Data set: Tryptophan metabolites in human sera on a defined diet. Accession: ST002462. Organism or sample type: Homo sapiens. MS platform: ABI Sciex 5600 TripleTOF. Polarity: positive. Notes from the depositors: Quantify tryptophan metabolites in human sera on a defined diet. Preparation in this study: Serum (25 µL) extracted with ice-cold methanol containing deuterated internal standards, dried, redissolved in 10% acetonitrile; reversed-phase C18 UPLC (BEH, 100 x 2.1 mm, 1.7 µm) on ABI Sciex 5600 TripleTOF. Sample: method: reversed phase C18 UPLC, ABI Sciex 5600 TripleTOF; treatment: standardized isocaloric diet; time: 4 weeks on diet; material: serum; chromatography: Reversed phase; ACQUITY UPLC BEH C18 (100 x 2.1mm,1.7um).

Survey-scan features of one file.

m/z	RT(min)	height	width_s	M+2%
125.108	7.44	9.6e3	9	-
211.118	7.44	9.3e3	14	-
283.084	7.44	6.2e3	9	-
273.202	7.44	4.0e3	9	-
195.121	7.44	1.7e3	7	-
157.102	7.44	1.4e3	18	-
107.095	7.44	1.3e3	9	-
153.106	7.44	1.3e3	9	-
143.120	7.44	1.1e3	9	-
135.094	7.44	9.7e2	9	-
83.092	7.44	9.3e2	16	-
109.110	7.44	8.2e2	9	-
255.150	7.51	2.7e4	12	-
215.151	7.51	2.2e4	14	-
129.067	7.51	3.7e3	16	-
186.169	7.51	2.9e3	12	-
286.084	7.51	2.4e3	9	-
197.138	7.51	1.8e3	12	-
101.068	7.51	1.8e3	12	-
208.153	7.59	1.2e3	16	-
301.153	7.63	1.4e3	9	-
273.200	7.67	3.8e4	9	-
255.187	7.67	2.2e4	9	-
317.227	7.67	1.5e4	14	-
123.091	7.67	1.4e3	14	-
195.121	7.71	9.5e2	18	-
68.016	7.74	1.2e3	25	-
96.969	7.82	3.1e3	23	-
98.969	7.82	1.1e3	14	-
124.976	7.82	1.1e3	28	-
259.183	7.86	2.6e3	7	-
479.344	7.86	1.4e3	14	-
271.187	7.86	1.4e3	7	-
351.196	7.86	1.4e3	11	-
186.077	7.86	1.3e3	14	-
195.932	7.86	1.2e3	9	-
279.126	7.86	1.1e3	9	-
333.184	7.97	7.1e3	9	-
198.169	8.17	4.0e4	7	-
238.168	8.17	1.8e4	7	-
216.183	8.17	7.4e3	7	-
153.142	8.17	1.3e3	7	-
135.129	8.17	8.9e2	9	-
267.151	8.17	8.7e2	11	-
287.216	8.28	1.4e3	14	-
269.203	8.28	1.0e3	11	-
139.125	8.36	2.1e3	9	-
333.184	8.47	9.7e3	7	-
341.134	8.55	1.8e3	18	-
299.174	8.55	1.5e3	11	-
125.071	8.55	9.8e2	9	-
331.246	8.63	2.3e3	18	-
230.171	8.66	1.7e4	9	-
270.169	8.66	1.1e4	9	-
171.119	8.66	9.5e3	11	-
300.100	8.66	6.5e3	11	-
125.107	8.66	5.3e3	11	-
211.155	8.66	2.5e3	9	-
285.138	8.66	2.5e3	16	-
97.108	8.66	1.9e3	9	-
248.185	8.66	1.8e3	11	-
228.448	8.66	1.7e3	11	-
303.109	8.66	1.6e3	11	-
305.106	8.66	1.3e3	18	-
273.200	8.66	1.1e3	9	-
153.105	8.66	1.1e3	9	-
249.185	8.74	4.7e3	7	-
200.186	8.74	1.9e3	7	-
185.137	8.78	1.4e3	9	-
225.134	8.78	1.1e3	11	-
229.168	8.82	9.6e4	7	-
269.166	8.82	8.3e4	7	-
300.101	8.82	1.0e4	9	-
171.119	8.82	6.5e3	9	-
125.107	8.82	2.9e3	9	-
303.109	8.82	2.4e3	7	-
291.152	8.82	1.6e3	14	-
341.133	8.82	1.5e3	9	-
211.155	8.82	1.2e3	9	-
367.184	8.89	1.0e4	7	-
314.270	8.93	3.5e3	11	-
222.171	9.05	5.5e3	12	-
200.186	9.05	4.4e3	12	-
130.978	9.05	1.7e3	51	-
112.966	9.05	1.6e3	51	-
139.125	9.05	1.2e3	9	-
183.157	9.09	1.8e3	12	-
165.144	9.09	1.1e3	9	-
89.947	9.09	8.4e2	48	-
212.187	9.35	4.6e4	7	-
252.185	9.35	2.2e4	9	-
54.012	9.35	1.5e4	46	-
230.201	9.35	1.3e4	9	-
194.175	9.35	5.6e3	7	-
295.186	9.35	4.3e3	11	-
273.201	9.35	1.4e3	14	-
60.048	9.35	9.3e2	122	-
167.160	9.35	8.8e2	9	-
369.318	9.39	1.1e3	9	-
223.119	9.43	4.2e3	7	-
201.134	9.43	1.5e3	7	-
231.023	9.62	8.8e2	9	-
283.184	9.70	1.4e4	7	-
243.186	9.70	1.1e4	7	-
261.199	9.70	6.0e3	7	-
157.102	9.70	2.2e3	11	-
306.264	9.70	1.1e3	9	-
347.272	9.78	2.0e3	12	-
327.216	9.89	1.1e4	9	-
243.186	9.89	1.0e4	9	-
283.185	9.89	1.0e4	9	-
287.219	9.89	7.8e3	11	5
350.296	9.89	1.7e3	14	-
261.199	9.89	1.4e3	14	-
229.169	9.89	1.3e3	9	-
241.218	9.93	2.0e4	7	-
263.203	9.93	1.4e4	7	-
96.969	9.93	2.5e3	48	-
285.250	9.97	4.0e3	14	-
214.203	9.97	3.9e3	9	-
225.134	10.01	5.2e3	9	-
185.136	10.01	3.5e3	9	-
125.107	10.01	1.7e3	16	-
315.172	10.01	1.5e3	14	-
117.945	10.16	8.7e2	16	-
124.976	10.16	8.3e2	48	-
383.337	10.20	2.4e3	11	-
327.216	10.31	8.5e2	9	-
277.073	10.39	5.3e3	11	-
237.136	10.39	3.8e3	9	-
215.151	10.39	2.3e3	9	-
330.303	10.39	1.5e3	12	-
226.204	10.47	1.3e4	9	-
236.188	10.47	1.1e4	11	2
214.203	10.47	1.1e4	11	1
197.174	10.47	2.9e3	11	-
179.161	10.47	1.2e3	11	-
254.201	10.47	1.2e3	11	-
359.280	10.47	1.2e3	9	-
213.170	10.47	8.5e2	14	-
315.254	10.62	1.7e3	18	-
355.252	10.62	1.1e3	18	-
341.235	10.70	1.5e3	9	-
427.247	10.73	2.0e3	9	-
387.249	10.73	1.3e3	9	7
342.305	10.77	1.8e3	16	-
297.201	10.81	1.3e5	7	-
257.203	10.81	1.2e5	9	-
275.217	10.81	7.8e4	9	4
171.118	10.81	1.0e4	9	-
328.136	10.81	7.4e3	11	-
320.281	10.81	5.9e3	7	-
239.190	10.81	4.7e3	9	-
125.107	10.81	2.0e3	11	-
319.187	10.81	1.8e3	9	-
221.178	10.81	1.4e3	14	-
315.173	10.93	1.3e3	11	-
246.180	10.96	3.7e3	14	-
96.969	10.96	2.0e3	14	33
158.977	10.96	1.8e3	11	-
130.978	10.96	1.2e3	11	-
112.965	10.96	1.1e3	11	-
341.235	11.00	1.9e3	12	-
215.151	11.00	1.3e3	9	-
407.337	11.00	1.2e3	16	-
367.340	11.00	1.1e3	14	-
257.203	11.08	9.0e3	9	-
297.201	11.08	7.6e3	9	-
328.135	11.08	1.3e3	9	-
228.221	11.08	1.3e3	11	-
324.217	11.12	9.4e2	21	-
299.268	11.12	9.1e2	14	-
310.274	11.39	1.5e3	14	-
236.190	11.42	8.8e2	32	-
311.183	11.50	1.0e3	14	-
441.264	11.54	4.5e3	14	-
401.266	11.54	2.2e3	14	-
485.297	11.54	2.0e3	11	-
445.298	11.54	1.9e3	11	-
278.205	11.54	1.5e3	14	-
240.222	11.58	5.7e3	9	-
356.322	11.58	1.5e3	7	-
375.307	11.62	3.5e3	14	-
429.300	11.62	1.4e3	14	-
353.322	11.62	1.3e3	14	-
469.298	11.62	8.9e2	16	-
158.169	11.65	2.3e3	9	-
310.274	11.65	2.0e3	11	-
124.976	11.65	9.5e2	37	-
250.205	11.69	1.2e4	9	-
228.221	11.69	1.0e4	9	-
211.192	11.69	1.7e3	11	-
268.218	11.69	1.4e3	9	-
193.178	11.69	1.2e3	14	-
229.169	11.73	2.7e3	9	-
355.251	11.77	3.5e4	9	5
315.253	11.77	2.1e4	11	-
257.204	11.77	1.8e3	16	-
68.016	11.77	1.2e3	23	-
386.187	11.77	1.1e3	14	-
257.099	11.85	2.7e3	9	-
311.219	11.92	3.0e4	7	-
271.221	11.92	1.6e4	7	-
289.234	11.92	9.3e3	7	-
383.250	11.92	2.6e3	21	-
343.252	11.92	1.1e3	18	-
251.153	11.96	9.5e2	7	-
264.223	11.96	9.4e2	7	-
211.155	11.96	9.2e2	9	-
455.281	12.04	9.2e3	9	5
415.283	12.04	3.8e3	9	-
313.284	12.04	2.0e3	18	-
311.219	12.11	2.8e3	9	-
271.221	12.11	2.4e3	11	-
367.340	12.11	1.9e3	7	-
389.265	12.15	1.3e3	9	-
257.204	12.15	1.2e3	9	-
370.340	12.19	6.9e3	9	-
276.225	12.19	5.3e3	9	-
309.167	12.19	1.5e3	11	-
394.344	12.19	8.6e2	9	-
443.318	12.23	1.0e4	7	-
483.316	12.23	9.3e3	14	-
461.331	12.23	3.9e3	11	-
425.305	12.23	2.8e3	11	-
367.340	12.27	2.1e3	9	-
245.105	12.27	1.6e3	9	-
403.314	12.27	9.6e2	9	-
357.344	12.31	9.2e2	16	-
389.321	12.31	8.7e2	16	-
254.239	12.34	1.6e4	12	-
294.238	12.34	1.3e4	12	-
397.267	12.34	4.0e3	14	-
357.270	12.34	1.7e3	16	-
350.295	12.34	1.6e3	18	-
323.220	12.34	9.4e2	16	-
435.371	12.34	9.1e2	16	-
447.347	12.34	8.9e2	14	-
229.169	12.42	3.1e4	7	-
373.319	12.42	1.2e4	9	-
425.267	12.42	5.5e3	9	-
251.154	12.42	3.9e3	9	-
342.821	12.42	2.1e3	64	-
334.274	12.42	8.7e2	30	-
369.269	12.46	4.1e3	14	-
329.271	12.46	2.0e3	14	-
253.169	12.46	9.9e2	14	-
264.223	12.50	4.2e3	9	-
242.238	12.50	3.7e3	9	-
375.331	12.50	9.1e2	11	-
327.303	12.50	8.3e2	9	-
469.299	12.54	7.0e3	9	9
409.317	12.54	2.5e3	18	-
387.331	12.54	1.2e3	11	-
457.336	12.54	9.5e2	18	-
325.236	12.57	2.2e4	7	-
285.239	12.57	2.0e4	7	-
303.252	12.57	1.3e4	7	-
326.241	12.57	8.9e3	7	-
429.301	12.57	6.8e3	7	-
473.334	12.57	3.9e3	9	-
347.222	12.57	1.6e3	14	-
338.306	12.57	1.6e3	9	-
281.205	12.57	8.4e2	14	-
327.047	12.65	1.5e3	9	-
249.211	12.69	9.2e2	11	-
209.140	12.73	4.2e3	9	-
399.288	12.73	1.9e3	9	-
398.374	12.73	1.1e3	12	-
311.219	12.73	1.0e3	9	-
368.285	12.73	9.7e2	25	-
439.284	12.77	2.6e3	12	-
378.288	12.77	1.3e3	11	-
229.169	12.77	1.1e3	11	-
243.186	12.77	8.5e2	9	-
54.012	12.80	1.6e4	48	-
286.177	12.80	1.1e4	7	-
443.318	12.80	5.0e3	9	-
308.162	12.80	4.7e3	7	-
483.316	12.80	3.6e3	9	-
371.288	12.80	1.9e3	9	-
411.286	12.80	1.8e3	11	-
122.107	12.80	1.5e3	87	-
241.206	12.80	1.1e3	9	-
383.286	12.84	5.8e4	7	-
362.305	12.84	3.7e3	16	-
257.203	12.84	1.5e3	9	-
463.290	12.88	1.0e4	7	-
339.254	12.88	3.7e3	9	-
417.333	12.88	1.4e3	11	-
461.364	12.88	1.1e3	11	-
271.272	12.92	3.4e3	11	-
423.334	12.92	3.4e3	14	-
401.349	12.92	2.1e3	11	-
356.395	12.96	2.1e3	9	-
366.269	12.96	1.5e3	14	-
367.383	12.96	1.0e3	7	-
384.286	12.96	8.4e2	7	-
239.188	13.00	1.3e3	9	-
339.255	13.03	1.5e4	9	-
299.257	13.03	9.7e3	9	-
256.256	13.03	9.6e3	9	-
453.302	13.03	8.9e3	11	-
278.241	13.03	7.6e3	9	-
317.270	13.03	4.8e3	16	-
267.188	13.03	3.0e3	9	-
338.307	13.03	2.9e3	16	-
298.309	13.03	2.1e3	9	-
195.158	13.03	1.4e3	9	-
483.317	13.03	1.2e3	7	-
171.118	13.03	1.0e3	9	-
497.334	13.07	1.6e4	9	-
457.336	13.07	1.2e4	9	7
437.248	13.07	9.8e3	12	-
342.320	13.07	4.3e3	37	3
475.349	13.07	3.0e3	14	-
492.377	13.07	1.5e3	18	-
195.122	13.11	7.1e3	9	-
167.087	13.11	5.1e3	9	-
336.291	13.11	3.7e3	14	-
425.304	13.11	3.1e3	11	8
357.345	13.11	2.3e3	60	-
314.306	13.11	1.3e3	14	-
296.293	13.11	1.2e3	16	-
291.190	13.11	8.5e2	9	-
426.410	13.15	8.4e3	11	-
437.352	13.15	3.1e3	9	-
186.204	13.15	1.8e3	9	-
294.275	13.15	9.0e2	23	-
249.211	13.15	8.2e2	14	-
468.366	13.19	1.4e4	9	-
353.236	13.19	1.9e3	11	-
417.334	13.19	1.7e3	18	-
437.251	13.23	3.3e3	9	-
415.367	13.23	1.9e3	9	-
459.236	13.23	1.7e3	11	-
380.302	13.26	2.5e4	9	-
397.305	13.26	6.6e3	9	-
339.255	13.26	1.2e3	9	-
409.392	13.26	8.9e2	9	-
467.320	13.30	3.4e4	7	-
471.355	13.30	1.0e4	7	-
428.325	13.30	4.1e3	12	-
437.307	13.30	1.0e3	14	-
468.366	13.34	1.0e5	9	-
257.203	13.34	4.1e4	7	-
279.189	13.34	8.5e3	7	-
489.367	13.34	5.8e3	9	-
171.119	13.34	2.3e3	12	-
239.190	13.34	1.3e3	7	-
278.280	13.34	1.3e3	14	-
318.278	13.34	1.2e3	18	-
423.251	13.34	1.1e3	7	-
398.264	13.38	8.2e3	14	4
475.385	13.38	2.6e3	9	-
312.196	13.38	2.5e3	11	-
318.230	13.38	2.0e3	9	-
439.322	13.42	5.9e3	9	-
353.273	13.42	3.9e3	11	-
476.341	13.42	2.7e3	12	-
313.275	13.42	2.2e3	9	-
275.194	13.42	2.1e3	9	-
421.340	13.42	1.2e3	14	-
337.241	13.42	1.1e3	11	-
480.367	13.42	9.5e2	9	-
214.203	13.42	8.9e2	9	-
172.151	13.42	8.8e2	12	-
451.371	13.46	3.8e3	11	-
292.259	13.46	2.8e3	9	-
270.274	13.46	2.4e3	9	-
429.427	13.46	2.3e3	9	-
454.341	13.46	1.2e3	11	-
413.317	13.49	5.0e3	44	-
410.307	13.49	1.4e3	11	-
432.323	13.49	1.3e3	11	-
447.402	13.49	1.1e3	16	-
334.275	13.49	9.4e2	11	-
271.237	13.53	6.0e3	9	-
413.188	13.53	5.7e3	9	-
452.332	13.53	3.4e3	14	-
369.217	13.53	2.1e3	18	-
307.299	13.53	1.8e3	11	-
388.292	13.53	1.5e3	9	-
281.281	13.53	1.5e3	23	-
251.193	13.53	1.1e3	9	-
427.321	13.53	9.0e2	14	-
367.253	13.53	8.6e2	21	-
494.385	13.57	6.4e4	9	-
485.371	13.57	4.5e4	7	-
280.296	13.57	3.8e3	9	-
315.253	13.57	2.4e3	7	-
229.169	13.57	1.3e3	9	-
415.285	13.57	9.2e2	11	-
429.339	13.57	9.1e2	21	-
321.296	13.57	8.7e2	23	-
411.323	13.61	4.4e3	7	-
483.867	13.69	1.2e3	12	-
431.353	13.69	1.1e3	14	-
482.383	13.72	6.1e4	11	-
461.349	13.72	3.0e3	9	-
